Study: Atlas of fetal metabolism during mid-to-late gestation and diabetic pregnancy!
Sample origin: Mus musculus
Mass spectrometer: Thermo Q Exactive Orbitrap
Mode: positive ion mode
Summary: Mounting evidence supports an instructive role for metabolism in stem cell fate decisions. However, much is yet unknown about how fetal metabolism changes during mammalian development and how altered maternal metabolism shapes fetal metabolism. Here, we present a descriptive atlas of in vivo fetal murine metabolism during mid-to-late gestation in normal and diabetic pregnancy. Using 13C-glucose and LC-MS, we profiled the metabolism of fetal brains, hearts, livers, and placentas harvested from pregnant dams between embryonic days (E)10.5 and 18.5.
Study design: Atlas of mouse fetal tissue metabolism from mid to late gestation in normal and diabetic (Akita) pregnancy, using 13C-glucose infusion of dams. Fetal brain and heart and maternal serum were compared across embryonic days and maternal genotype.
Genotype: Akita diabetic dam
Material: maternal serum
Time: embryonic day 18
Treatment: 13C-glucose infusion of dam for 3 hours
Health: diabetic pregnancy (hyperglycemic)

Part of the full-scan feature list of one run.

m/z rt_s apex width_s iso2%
175.047 153 6.7e4 30 -
402.310 153 6.2e4 21 -
270.242 153 6.1e4 21 -
217.106 153 5.5e4 18 -
155.081 153 5.2e4 46 -
150.038 153 5.2e4 37 -
160.096 157 4.0e5 102 -
404.326 157 3.4e5 21 -
304.299 157 2.9e5 40 -
154.049 157 2.2e5 30 -
124.097 157 1.9e5 24 -
280.137 157 1.6e5 34 -
280.250 157 1.2e5 42 -
107.070 157 9.9e4 30 -
124.052 157 8.7e4 24 -
433.329 157 7.5e4 132 -
609.343 159 1.7e5 21 -
591.362 159 1.3e5 60 -
176.037 159 1.3e5 74 -
316.203 159 1.2e5 55 -
299.297 159 8.8e4 34 -
656.336 159 6.1e4 30 -
153.086 159 5.9e4 24 -
152.070 159 4.7e4 24 -
160.042 159 4.4e4 27 -
423.181 159 4.0e4 88 -
190.086 162 2.4e5 39 -
130.086 162 2.2e5 43 -
246.169 162 1.3e5 61 -
136.039 162 1.3e5 30 -
178.053 162 9.0e4 55 -
148.096 162 7.8e4 36 -
343.314 162 6.5e4 58 -
429.313 162 6.2e4 40 -
145.069 162 5.7e4 55 -
188.091 165 3.9e5 55 -
385.341 165 3.8e5 82 -
380.086 165 1.7e5 58 -
245.149 165 1.5e5 93 -
434.336 165 1.5e5 30 -
116.071 165 1.3e5 80 -
130.065 165 9.5e4 46 -
199.107 165 7.0e4 43 -
153.045 165 7.0e4 24 -
210.110 165 6.9e4 52 -
451.163 165 5.3e4 27 -
146.060 165 5.2e4 78 -
147.076 165 5.1e4 46 -
204.069 165 4.8e4 27 -
153.116 165 4.4e4 21 -
177.066 165 3.8e4 21 -
309.325 168 3.9e5 46 -
313.222 168 1.1e5 49 -
282.345 168 9.7e4 39 -
83.085 168 5.7e4 36 -
282.222 171 3.3e5 71 -
220.136 171 1.2e5 55 -
425.336 171 1.1e5 40 -
206.084 171 8.6e4 27 -
216.134 171 7.2e4 40 -
167.073 171 6.4e4 36 -
125.071 171 6.2e4 151 -
139.075 171 4.3e4 19 -
542.320 171 4.1e4 16 -
222.079 171 3.9e4 43 -
148.133 175 2.9e5 34 -
142.086 175 2.0e5 58 -
262.023 175 1.7e5 43 -
244.997 175 4.1e4 19 -
271.074 178 1.4e5 43 -
288.692 178 1.3e5 49 -
297.143 178 1.1e5 68 -
109.032 178 1.1e5 25 -
154.061 178 9.5e4 50 -
219.174 178 5.0e4 92 -
432.236 178 4.7e4 82 -
441.150 178 4.4e4 34 -
179.063 178 4.0e4 178 -
231.133 181 1.6e5 61 -
168.065 181 1.3e5 31 -
400.243 181 9.5e4 140 -
128.070 181 8.8e4 65 -
195.076 181 7.2e4 28 -
436.264 181 5.8e4 55 -
118.123 181 5.4e4 28 -
330.169 181 4.8e4 37 -
117.066 181 3.8e4 31 -
140.070 181 3.0e4 40 -
282.230 184 2.8e5 22 -
286.102 184 2.6e5 37 -
168.060 184 9.5e4 34 -
113.071 184 8.0e4 31 -
383.216 184 5.1e4 100 -
178.089 184 3.8e4 34 -
327.007 184 3.8e4 99 -
340.295 184 3.5e4 28 -
193.156 184 3.3e4 18 -
282.152 187 2.9e5 18 -
166.063 187 2.7e5 34 -
283.103 187 2.2e5 37 -
